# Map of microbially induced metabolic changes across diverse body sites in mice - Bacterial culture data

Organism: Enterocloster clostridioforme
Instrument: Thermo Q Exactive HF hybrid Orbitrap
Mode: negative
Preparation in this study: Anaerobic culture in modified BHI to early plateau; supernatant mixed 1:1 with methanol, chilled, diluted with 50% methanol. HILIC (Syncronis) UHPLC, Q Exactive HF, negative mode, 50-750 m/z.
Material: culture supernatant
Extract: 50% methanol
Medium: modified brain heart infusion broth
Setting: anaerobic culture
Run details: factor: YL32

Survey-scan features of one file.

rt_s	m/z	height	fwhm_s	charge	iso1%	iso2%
428	252.145	5.6e5	5	1	10	-
428	284.017	4.5e5	5	1	8	4
428	352.004	2.1e5	5	1	9	5
428	298.150	1.8e5	5	1	11	-
428	319.075	9.7e4	4	1	11	11
428	398.090	2.7e5	36	1	11	7
431	258.914	1.7e5	31	1	4	9
431	331.106	1.2e5	6	-	-	-
432	190.928	8.3e5	41	-	-	-
433	178.880	2.3e5	14	-	-	-
433	157.871	1.7e5	17	-	-	-
435	215.066	7.5e5	7	1	8	1
435	155.873	6.2e5	16	-	-	-
435	157.871	2.5e5	17	-	-	-
435	283.053	1.8e5	7	1	10	-
435	247.808	1.4e5	14	-	-	-
438	146.938	5.1e5	43	-	-	-
438	499.202	1.6e5	6	1	21	2
438	180.878	1.0e5	13	-	-	-
438	91.003	4.3e5	4	-	-	-
438	224.802	1.2e5	15	-	-	-
439	243.061	3.3e5	7	1	9	1
440	102.948	1.0e5	29	-	-	-
442	91.003	4.5e5	9	-	-	-
444	262.001	2.0e5	6	1	8	6
444	331.106	1.4e5	10	-	-	-
444	116.071	9.8e5	7	1	5	-
444	184.058	5.1e5	7	1	6	1
444	57.975	1.7e5	11	-	-	-
444	84.990	1.0e5	16	-	-	-
445	180.066	1.3e6	5	1	9	1
445	248.053	1.1e6	5	1	10	1
445	126.904	3.7e5	46	-	-	-
445	316.040	2.5e5	5	1	12	1
445	264.027	1.6e5	5	1	9	6
447	331.106	1.5e5	5	-	-	-
447	320.160	1.2e5	5	1	15	-
447	201.123	1.4e5	5	1	8	-
448	330.202	2.8e5	9	1	16	1
450	252.145	4.0e5	5	1	11	-
450	298.150	2.6e5	5	1	12	-
450	162.076	1.5e5	5	1	6	-
451	134.864	9.4e4	10	-	-	-
452	132.867	1.5e5	26	-	-	-
453	305.016	5.0e5	3	1	9	-
454	330.103	1.5e6	62	1	11	7
454	91.003	4.3e5	14	-	-	-
455	247.808	1.3e5	27	-	-	-
455	328.044	1.2e5	4	1	10	-
456	178.880	1.8e5	27	1	2	44
459	316.946	1.8e5	15	-	-	-
460	560.273	3.4e5	5	1	25	4
460	248.959	4.1e5	15	-	-	-
462	553.228	9.5e4	15	1	29	5
465	291.145	1.3e5	5	1	14	-
466	273.155	7.5e5	4	1	12	1
466	319.161	4.0e5	4	1	12	1
467	277.118	9.2e4	4	1	13	-
468	358.197	9.6e4	5	1	14	-
469	489.233	1.7e5	5	1	25	2
470	473.205	4.1e5	5	1	22	4
471	187.108	8.5e5	4	1	8	-
471	316.186	2.3e5	4	1	16	-
471	255.095	9.8e4	4	1	10	-
474	217.118	1.4e5	3	1	9	-
477	256.093	3.2e5	5	1	11	1
478	258.145	1.7e5	3	1	12	-
478	302.171	1.4e5	4	1	14	-
479	132.867	1.5e5	16	-	-	-
479	134.864	9.9e4	15	-	-	-
479	245.113	1.6e5	7	1	11	-
480	332.181	3.7e5	4	1	14	-
481	244.129	1.1e5	3	-	-	-
482	259.090	2.3e5	4	1	7	-
482	118.050	3.0e6	4	1	4	-
482	186.037	8.1e5	4	1	5	1
482	460.165	6.0e5	4	1	17	-
482	455.100	2.5e5	4	1	14	2
482	288.155	1.9e5	4	1	14	-
482	728.342	1.8e5	4	1	38	7
482	74.024	1.2e5	4	-	-	-
482	343.197	9.7e4	3	-	-	-
482	341.107	9.1e4	4	1	14	-
483	387.112	5.2e6	4	1	15	2
483	259.129	1.3e6	5	1	11	1
483	650.385	5.2e5	4	1	34	5
483	88.040	1.6e5	4	-	-	-
483	426.123	1.1e5	4	1	16	-
483	330.165	9.4e4	4	1	15	-
484	217.118	1.1e5	7	1	9	-
484	170.870	1.2e5	3	-	-	-
485	440.249	3.3e5	4	1	21	2
485	231.930	1.3e5	4	-	-	-
485	134.864	1.1e5	4	-	-	-
486	342.165	1.8e5	3	1	17	-
486	132.867	1.7e5	4	-	-	-
486	185.092	1.3e5	3	-	-	-
487	318.165	5.4e5	3	1	13	-
487	173.092	2.4e5	3	1	7	-
487	288.155	2.3e5	4	1	12	-
487	666.344	1.7e5	3	1	28	5
487	369.212	1.4e5	3	1	20	-
487	264.109	1.1e5	4	-	-	-
488	506.234	6.4e5	3	1	24	2
488	91.003	4.1e5	17	-	-	-
488	583.307	1.9e5	3	-	-	-
488	447.190	1.0e5	3	1	18	-
488	576.232	2.6e5	3	1	25	-
488	88.040	2.4e5	3	-	-	-
488	130.062	1.8e5	3	-	-	-
488	330.165	1.1e5	3	1	12	-
489	258.145	3.5e5	4	1	11	-
489	682.375	2.0e5	3	1	30	5
490	244.129	2.6e5	5	1	10	-
490	274.139	1.8e5	7	1	10	-
491	329.181	9.2e4	4	1	13	-
491	104.035	2.1e6	3	1	3	-
491	172.022	4.7e5	3	1	3	-
491	231.059	2.3e5	2	-	-	-
491	74.024	9.3e4	3	-	-	-
492	131.046	1.3e6	4	1	4	-
492	245.113	3.3e5	3	1	10	-
492	199.033	1.6e5	4	1	4	3
492	231.097	1.5e5	2	-	-	-
492	342.165	1.3e5	3	-	-	-
492	113.035	1.2e5	4	-	-	-
493	145.061	3.4e5	3	1	5	-
493	304.150	3.3e5	4	1	12	-
493	159.077	2.9e5	3	-	-	-
493	315.166	1.4e5	4	1	15	-
493	215.103	1.1e5	3	-	-	-
494	426.234	3.9e5	4	1	21	-
494	301.150	6.8e5	3	1	13	-
494	288.155	1.7e5	3	-	-	-
494	132.867	1.2e5	7	-	-	-
495	574.333	3.9e5	4	1	32	4
495	308.124	1.1e5	2	-	-	-
496	672.333	2.9e5	4	1	32	5
496	655.255	1.7e5	3	1	31	-
497	170.870	2.3e5	4	-	-	-
497	164.835	2.1e5	5	-	-	-
497	126.880	1.6e5	5	-	-	-
497	172.867	1.5e5	4	-	-	-
497	180.899	1.1e5	4	-	-	-
497	102.956	9.8e4	3	-	-	-
497	260.124	7.3e5	3	1	10	-
497	160.841	6.8e5	4	1	2	99
497	190.928	5.1e5	6	1	3	1
497	146.938	3.6e5	7	1	2	-
498	626.295	5.3e5	3	1	29	-
498	442.229	2.4e5	5	1	20	-
498	164.038	2.0e5	3	-	-	-
499	559.271	1.1e5	3	-	-	-
499	146.045	1.5e7	3	1	5	1
499	128.035	1.0e6	4	1	5	-
499	102.056	7.4e5	3	-	-	-
499	243.097	4.5e5	2	-	-	-
499	214.032	3.8e5	3	1	6	-
499	558.275	2.3e5	3	1	27	-
499	168.027	1.6e5	3	-	-	-
499	344.038	1.1e5	3	-	-	-
499	315.079	9.8e4	2	-	-	-
499	290.134	9.5e4	3	-	-	-
500	145.061	1.6e5	3	-	-	-
500	543.276	1.1e5	3	1	20	-
500	685.315	9.1e4	3	2	67	-
502	345.176	6.0e5	3	1	16	1
502	201.087	1.1e5	3	-	-	-
502	580.307	3.5e5	2	-	-	-
502	387.187	2.4e5	2	-	-	-
502	265.093	2.3e5	3	-	-	-
503	217.082	2.1e5	3	1	8	-
503	304.032	1.1e5	3	-	-	-
504	499.250	1.6e5	3	1	22	-
504	175.072	1.3e5	4	-	-	-
505	242.113	1.7e5	3	1	10	-
505	118.924	1.6e5	17	-	-	-
505	247.092	1.2e5	3	-	-	-
506	359.155	2.4e5	2	1	14	-
506	746.352	1.2e5	3	1	38	-
506	550.213	9.1e4	4	1	29	-
507	256.129	8.0e5	2	1	12	-
507	228.098	5.5e5	3	1	9	-
507	366.213	1.2e5	3	1	18	-
507	357.249	1.2e5	5	1	15	-
508	364.197	2.2e6	3	1	19	1
508	393.151	1.1e5	2	-	-	-
508	227.114	4.0e5	3	1	8	-
509	267.145	4.7e5	3	1	12	-
509	233.077	1.3e5	3	-	-	-
510	286.187	2.1e5	3	1	12	-
510	338.182	1.2e5	4	1	13	-
511	317.145	7.3e5	3	1	12	-
511	292.165	1.3e5	3	-	-	-
511	395.203	9.3e4	3	-	-	-
512	132.030	8.8e5	5	1	3	-
512	258.181	7.2e5	4	1	12	-
512	303.129	2.7e5	3	-	-	-
512	523.322	2.2e5	4	1	25	-
512	524.245	1.8e5	2	-	-	-
513	171.006	7.1e5	4	1	2	1
513	354.177	2.5e5	3	1	14	-
513	334.124	1.9e5	3	-	-	-
513	134.894	1.6e5	10	-	-	-
514	253.129	1.9e5	2	-	-	-
514	371.155	9.4e4	2	-	-	-
515	154.061	2.7e6	4	1	6	-
515	444.226	5.0e5	3	1	19	-
515	395.203	3.4e5	3	1	18	-
515	673.266	1.0e5	3	1	30	-
515	173.103	1.5e7	3	1	6	-
515	131.082	1.3e6	3	1	4	-
515	202.928	4.7e5	10	1	2	2
515	241.091	3.7e5	2	-	-	-
515	158.938	1.9e5	6	-	-	-
515	219.109	1.5e5	2	-	-	-
515	156.077	1.3e5	2	-	-	-
515	272.171	9.7e4	3	-	-	-
516	483.291	4.4e5	2	1	24	-
517	244.165	1.4e6	3	1	12	-
517	319.124	4.6e5	2	-	-	-
517	387.223	2.0e5	4	1	17	-
517	488.197	9.9e4	4	-	-	-
517	145.098	5.2e6	2	-	-	-
517	89.024	8.9e5	149	1	3	1
517	251.114	3.3e5	3	-	-	-
517	345.213	3.0e5	3	1	13	-
517	119.034	1.8e5	4	-	-	-
517	245.022	1.4e5	2	-	-	-
517	315.202	1.4e5	4	1	15	-
518	225.098	4.1e5	3	-	-	-
518	331.197	2.6e5	3	1	15	-
518	264.145	1.9e5	3	1	11	-
518	300.040	1.8e5	3	1	10	-
518	255.109	9.6e4	3	-	-	-
519	242.150	1.7e5	3	-	-	-
519	244.140	9.4e4	2	-	-	-
520	91.003	4.2e5	20	-	-	-
520	384.223	3.7e5	3	1	18	-
520	171.946	2.7e5	7	-	-	-
520	677.335	1.3e5	4	1	29	-
520	216.134	3.0e5	3	1	9	-
521	190.928	2.7e5	5	1	2	-
521	246.145	2.7e5	3	-	-	-
521	202.119	2.1e5	2	-	-	-
521	146.938	2.1e5	5	1	2	1
522	158.978	1.7e6	4	1	3	14
522	101.933	2.8e5	23	-	-	-
522	173.925	2.4e5	6	1	2	2
522	159.979	2.1e5	4	1	12	-
522	130.983	2.1e5	4	1	11	10
522	232.129	1.7e5	3	1	9	-
522	98.939	1.3e5	23	-	-	-
522	245.124	1.2e5	3	-	-	-
523	100.933	2.6e6	23	-	-	-
523	115.920	2.5e6	23	-	-	-
523	144.923	1.4e6	7	-	-	-
523	99.925	4.6e5	24	-	-	-
523	116.920	2.7e5	23	1	7	-
523	145.923	1.5e5	6	-	-	-
523	113.926	1.2e5	23	-	-	-
523	201.957	1.1e5	7	1	5	2
523	274.139	1.4e5	3	-	-	-
526	231.930	1.7e6	3	1	3	3
526	194.946	9.7e5	4	-	-	-
526	187.941	4.3e5	3	1	3	2
526	176.935	4.1e5	4	-	-	-
526	232.931	1.8e5	3	1	15	-
526	96.969	1.1e7	5	1	0	1
526	78.959	4.0e6	5	-	-	-
526	196.894	2.1e6	4	-	-	-
526	91.003	4.3e5	6	-	-	-
526	191.019	2.3e5	4	1	6	-
526	197.894	2.3e5	4	1	13	2
526	164.956	2.3e5	6	-	-	-
526	119.034	2.0e5	9	1	5	-
526	178.883	1.5e5	4	-	-	-
526	142.974	1.3e5	5	-	-	-
527	226.926	2.9e5	5	-	-	-
527	147.029	1.0e5	6	1	5	-
527	61.988	9.1e4	9	-	-	-
528	174.955	3.4e6	7	1	3	1
528	126.904	5.1e5	9	-	-	-
528	179.055	3.1e5	7	1	5	2
528	146.960	1.4e5	7	-	-	-
528	194.905	1.4e5	7	-	-	-
529	116.928	7.9e5	98	-	-	-
529	117.928	9.3e4	70	-	-	-
535	201.957	1.2e5	32	-	-	-
535	132.867	1.1e5	5	-	-	-
537	171.946	1.6e5	24	1	3	-
542	102.932	9.3e4	80	-	-	-
543	115.920	3.1e6	88	-	-	-
543	101.933	3.7e5	81	-	-	-
543	116.920	3.3e5	84	1	7	-
544	91.003	4.9e5	15	-	-	-
544	98.939	1.8e5	80	1	2	-
549	100.933	3.3e6	86	-	-	-
549	99.925	6.2e5	86	1	0	-
550	118.924	1.4e5	79	-	-	-
556	145.923	2.2e5	91	-	-	-
556	144.923	1.9e6	92	-	-	-
556	113.926	1.6e5	83	-	-	-
559	157.900	1.3e5	49	-	-	-
565	142.928	1.0e5	88	-	-	-
654	96.960	1.4e5	12	-	-	-
687	190.928	1.1e5	3	1	2	-
687	215.867	9.1e4	99	1	2	75
